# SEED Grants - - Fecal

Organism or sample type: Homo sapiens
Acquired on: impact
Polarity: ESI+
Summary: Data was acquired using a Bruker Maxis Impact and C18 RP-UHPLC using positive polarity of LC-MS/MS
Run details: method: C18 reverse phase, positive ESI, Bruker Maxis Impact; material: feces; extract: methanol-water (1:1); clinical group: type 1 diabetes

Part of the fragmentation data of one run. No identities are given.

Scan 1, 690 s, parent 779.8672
380.249:27 409.270:24 438.291:28 467.314:34 496.336:27
777.025:33 777.271:74 777.523:87 777.767:31 779.870:999

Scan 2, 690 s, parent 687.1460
447.299:9 621.430:9 667.461:20 667.797:18 668.138:9
670.952:14 671.203:22 671.455:10 685.452:49 687.145:999

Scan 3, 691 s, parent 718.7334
715.229:190 715.477:108 715.731:91 715.977:77 716.161:371
716.495:587 716.717:81 716.837:330 717.168:172 718.734:999

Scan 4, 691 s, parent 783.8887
764.865:62 765.198:73 765.527:45 779.872:205 780.207:507
780.539:376 780.876:166 781.207:53 781.527:52 783.884:999

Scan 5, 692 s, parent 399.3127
90.977:23 129.989:73 396.333:22 397.331:32 399.314:999

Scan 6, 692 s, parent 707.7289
365.139:125 686.813:940 687.148:927 687.481:585 687.817:248
688.148:105 704.222:191 704.472:201 704.726:126 707.727:999

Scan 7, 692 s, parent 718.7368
707.478:52 715.230:105 715.481:117 715.972:62 716.163:268
716.497:370 716.713:79 716.832:208 717.167:134 718.736:999

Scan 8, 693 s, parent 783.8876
764.865:72 765.199:78 765.530:58 779.873:135 780.207:438
780.543:331 780.876:109 781.208:52 781.854:53 783.885:999

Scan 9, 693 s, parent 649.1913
226.953:41 243.946:20 337.107:649 338.113:132 645.508:22
645.687:58 646.191:23 646.544:37 647.514:43 649.190:999

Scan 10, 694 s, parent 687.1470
409.273:6 438.295:6 447.297:6 467.313:6 670.955:7
671.204:10 671.458:8 679.472:6 685.459:40 687.147:999

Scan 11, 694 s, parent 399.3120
129.987:53 156.139:22 396.458:26 397.334:25 399.313:999

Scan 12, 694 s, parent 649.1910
226.953:32 337.108:530 338.115:78 645.677:48 645.945:21
646.512:32 647.448:24 647.518:30 647.557:43 649.191:999

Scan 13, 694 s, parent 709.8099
686.812:814 687.147:919 687.482:553 687.815:294 688.146:115
696.720:106 707.479:671 707.729:999 707.980:892 708.228:513

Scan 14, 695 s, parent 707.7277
365.140:95 686.812:909 687.147:999 687.480:624 687.815:314
688.148:82 704.223:80 705.487:87 705.819:70 707.729:709

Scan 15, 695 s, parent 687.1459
409.272:8 438.292:7 447.297:7 467.315:8 621.428:5
670.952:7 671.204:10 671.452:7 685.462:50 687.146:999

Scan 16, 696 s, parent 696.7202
631.476:53 682.214:66 693.213:147 693.471:164 693.577:48
693.721:115 693.956:62 694.459:52 694.965:49 696.722:999

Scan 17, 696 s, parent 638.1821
158.966:141 226.953:334 634.500:34 635.022:34 635.212:57
635.425:49 635.531:55 635.621:50 636.531:41 638.182:999

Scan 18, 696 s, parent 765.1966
226.953:34 729.744:36 729.992:47 752.011:33 762.514:85
762.764:78 763.011:106 763.262:49 763.516:45 765.200:999

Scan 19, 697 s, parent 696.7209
682.209:50 692.969:75 693.215:96 693.467:91 693.570:41
693.722:80 694.202:49 694.704:39 694.980:51 696.720:999

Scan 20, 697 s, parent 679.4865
337.108:473 365.140:999 409.271:411 438.292:379 447.299:261
467.318:278 496.336:263 660.199:412 660.450:260 677.949:273

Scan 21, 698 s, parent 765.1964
729.496:33 729.734:32 762.257:36 762.513:73 762.760:106
763.003:67 763.259:58 763.511:43 763.623:40 765.195:999

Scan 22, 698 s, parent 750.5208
718.482:29 718.736:42 718.984:28 729.740:41 729.990:67
730.242:46 747.230:26 747.753:36 748.251:31 750.520:999

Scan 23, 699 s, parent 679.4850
337.108:382 365.138:999 366.142:297 409.271:376 438.292:360
447.298:247 467.314:268 660.197:366 660.448:234 677.951:290

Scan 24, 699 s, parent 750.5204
686.809:39 718.735:43 718.990:33 729.744:57 729.993:56
730.241:71 747.493:37 747.745:36 748.246:31 750.521:999

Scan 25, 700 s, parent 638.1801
90.977:72 158.965:195 226.953:374 634.557:45 634.674:40
635.426:41 635.512:111 635.632:28 636.514:65 638.182:999

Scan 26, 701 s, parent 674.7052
265.963:74 337.108:90 365.141:125 660.198:54 660.448:57
671.200:180 671.457:177 671.710:75 672.939:57 674.706:999

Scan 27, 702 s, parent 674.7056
226.954:44 265.965:44 337.108:46 365.139:108 660.449:54
671.203:151 671.452:139 671.698:70 672.687:46 674.708:999

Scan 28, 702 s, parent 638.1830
90.977:109 158.965:323 226.953:563 634.444:41 634.926:52
635.418:79 635.510:173 635.555:129 636.512:89 638.184:999

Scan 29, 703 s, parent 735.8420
686.811:232 687.143:319 687.482:260 718.733:203 718.984:119
732.994:228 733.243:391 733.494:262 733.745:215 735.844:999

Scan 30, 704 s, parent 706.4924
226.954:125 365.139:71 685.966:136 686.212:85 686.810:978
687.146:999 687.480:543 687.812:211 688.150:96 706.492:568

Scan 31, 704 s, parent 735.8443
686.812:164 687.145:270 687.480:221 718.735:126 732.994:291
733.244:509 733.497:508 733.749:270 733.995:168 735.845:999

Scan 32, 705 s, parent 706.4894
226.953:115 365.139:105 685.960:156 686.810:790 687.146:833
687.477:489 687.813:238 688.142:80 703.969:80 706.492:999

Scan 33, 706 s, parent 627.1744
216.925:55 226.951:56 233.075:47 623.534:44 623.665:37
624.032:108 624.540:63 625.346:38 625.535:111 627.175:999

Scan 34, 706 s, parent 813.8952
744.244:16 777.017:30 777.260:23 777.527:42 777.768:26
784.221:16 794.543:16 799.284:18 810.545:15 813.893:999

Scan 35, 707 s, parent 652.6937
226.952:126 337.108:967 338.111:135 583.474:200 584.471:78
638.180:75 649.191:228 649.446:217 649.686:132 652.692:999

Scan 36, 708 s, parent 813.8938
226.951:17 777.024:39 777.266:27 777.518:17 777.766:20
784.222:17 799.297:18 811.066:18 811.556:17 813.893:999

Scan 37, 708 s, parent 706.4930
226.955:45 365.138:49 685.962:49 686.810:150 687.145:176
687.480:81 687.813:43 703.472:31 703.971:41 706.492:999

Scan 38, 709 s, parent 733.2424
687.147:186 706.825:255 707.162:214 729.738:258 729.991:288
730.167:169 730.243:213 730.496:240 730.838:153 733.243:999

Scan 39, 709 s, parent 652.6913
226.952:49 337.108:822 338.114:147 583.473:183 584.470:42
649.188:92 649.445:70 649.531:36 649.691:67 652.693:999

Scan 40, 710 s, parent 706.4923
365.140:33 685.961:36 686.215:22 686.816:65 687.145:65
687.479:39 703.467:23 703.721:27 703.967:26 706.492:999

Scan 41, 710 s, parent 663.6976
463.365:27 620.437:21 660.195:60 660.445:38 660.523:24
660.579:130 660.696:20 661.578:77 661.904:19 663.698:999

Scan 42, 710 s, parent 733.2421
706.828:335 707.160:227 707.495:109 718.730:85 729.487:89
729.743:197 729.993:140 730.165:96 730.498:159 733.243:999

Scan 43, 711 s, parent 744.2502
707.725:70 711.232:87 720.834:191 721.169:179 721.503:99
740.744:107 740.995:133 741.247:70 741.733:70 744.251:999

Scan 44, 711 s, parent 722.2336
685.712:139 707.470:148 707.731:159 707.978:188 718.479:125
718.733:367 718.982:382 719.236:277 719.488:131 722.237:999

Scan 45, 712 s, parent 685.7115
438.285:42 620.437:100 652.698:57 652.944:54 682.214:71
682.455:118 682.574:420 682.850:41 683.578:143 685.712:999

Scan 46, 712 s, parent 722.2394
685.713:93 707.473:97 707.727:123 707.978:122 718.478:103
718.732:269 718.982:360 719.234:188 719.468:117 722.236:999

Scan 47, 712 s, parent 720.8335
583.472:141 700.474:146 707.726:141 717.974:144 718.227:236
718.481:446 718.736:623 718.983:510 719.235:243 720.836:999

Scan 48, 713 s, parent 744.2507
710.978:96 711.223:117 711.486:103 720.832:231 721.166:209
721.503:114 732.995:98 740.747:118 740.997:93 744.248:999

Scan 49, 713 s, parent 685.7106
620.433:67 652.441:37 652.690:39 673.242:33 682.232:74
682.457:57 682.571:403 682.644:42 683.576:156 685.711:999

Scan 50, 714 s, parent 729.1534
706.156:999 706.491:983 706.827:659 707.159:312 707.492:138
710.980:187 711.230:282 711.482:214 725.595:173 726.597:103

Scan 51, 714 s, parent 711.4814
687.141:256 696.463:195 696.970:215 707.490:196 707.723:248
707.829:385 707.975:465 708.227:335 708.482:195 711.479:999

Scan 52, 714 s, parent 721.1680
685.714:114 700.722:107 707.722:122 718.225:218 718.481:252
718.728:377 718.986:254 719.234:173 719.478:110 721.166:999

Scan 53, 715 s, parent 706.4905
226.952:9 365.137:10 685.712:7 685.964:17 686.214:7
686.803:7 687.144:8 703.461:9 703.713:11 706.491:999

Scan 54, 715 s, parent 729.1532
706.156:948 706.490:999 706.826:670 707.160:361 707.495:125
710.976:215 711.228:399 711.479:228 711.727:112 725.596:149

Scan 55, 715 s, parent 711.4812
696.718:173 707.492:165 707.725:180 707.828:358 707.976:276
708.161:154 708.227:205 708.475:161 708.589:162 711.481:999

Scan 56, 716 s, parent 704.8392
226.953:871 365.138:522 685.461:713 685.712:999 685.958:923
686.211:504 686.461:243 689.211:375 701.714:323 701.964:236

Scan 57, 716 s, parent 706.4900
226.953:11 365.139:10 679.466:6 685.963:12 686.210:7
689.216:8 689.468:8 703.465:8 703.713:6 706.491:999

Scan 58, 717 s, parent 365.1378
90.977:395 105.031:41 158.964:299 161.019:26 226.951:122
363.214:45 365.138:999

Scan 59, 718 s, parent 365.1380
90.976:685 105.036:38 158.965:566 161.019:56 226.951:157
243.096:43 363.215:39 365.138:999

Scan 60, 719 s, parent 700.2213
226.952:296 409.270:149 438.292:133 685.460:147 685.706:151
685.959:142 696.715:317 696.967:253 697.219:211 700.221:999

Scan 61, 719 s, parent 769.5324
226.952:178 703.531:125 733.242:71 755.253:81 755.508:81
766.008:62 766.257:137 766.514:137 766.763:69 769.530:999

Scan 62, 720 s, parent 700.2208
226.952:243 380.248:107 409.271:140 438.291:162 467.313:118
496.332:104 696.721:152 696.965:174 697.217:128 700.221:999

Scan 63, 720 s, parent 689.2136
674.706:234 674.953:195 685.458:194 685.712:668 685.959:536
686.212:338 686.460:195 686.813:206 687.143:287 689.216:999

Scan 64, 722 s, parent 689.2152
652.691:97 674.704:120 674.953:110 685.709:344 685.961:310
686.211:273 686.458:120 687.139:116 687.477:124 689.213:999

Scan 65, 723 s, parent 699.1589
226.952:821 438.289:612 467.313:513 496.333:572 695.963:563
696.210:583 696.468:999 696.717:908 696.971:767 697.214:641

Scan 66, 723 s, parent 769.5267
226.952:230 703.528:391 704.530:165 733.242:67 766.010:107
766.261:171 766.512:133 766.756:65 767.009:83 769.525:999

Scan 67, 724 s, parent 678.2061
337.106:471 365.137:902 663.445:258 663.698:295 674.703:895
674.952:917 675.200:460 675.454:350 676.456:284 678.208:999

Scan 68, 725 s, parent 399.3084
129.988:80 397.302:37 399.310:999

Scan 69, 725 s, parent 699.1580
226.951:999 447.295:264 467.310:306 496.327:384 634.449:363
695.954:297 696.211:389 696.463:597 696.712:443 696.969:333

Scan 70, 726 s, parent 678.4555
337.105:340 365.137:603 366.144:134 663.694:186 663.945:217
674.953:395 675.199:211 675.456:212 676.454:345 678.457:999

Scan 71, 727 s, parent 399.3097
396.333:45 397.334:63 399.309:999

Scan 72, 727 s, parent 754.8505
705.533:193 706.156:483 706.489:497 706.824:297 707.159:155
721.984:102 722.229:104 736.984:98 751.509:134 754.853:999

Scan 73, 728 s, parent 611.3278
200.951:23 545.293:25 608.162:64 608.407:51 608.665:71
608.920:22 609.170:28 609.316:28 609.488:29 611.328:999

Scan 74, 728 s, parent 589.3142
158.964:36 226.955:29 249.916:33 317.909:25 322.865:24
334.245:29 587.541:30 589.315:999

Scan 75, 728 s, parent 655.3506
158.964:74 226.952:108 589.318:54 641.933:53 652.440:264
652.690:347 652.938:312 653.188:136 653.443:103 655.355:999

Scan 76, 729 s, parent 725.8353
655.354:254 706.153:999 706.489:961 706.821:562 707.157:239
722.235:293 722.398:355 722.485:274 722.901:205 725.835:471
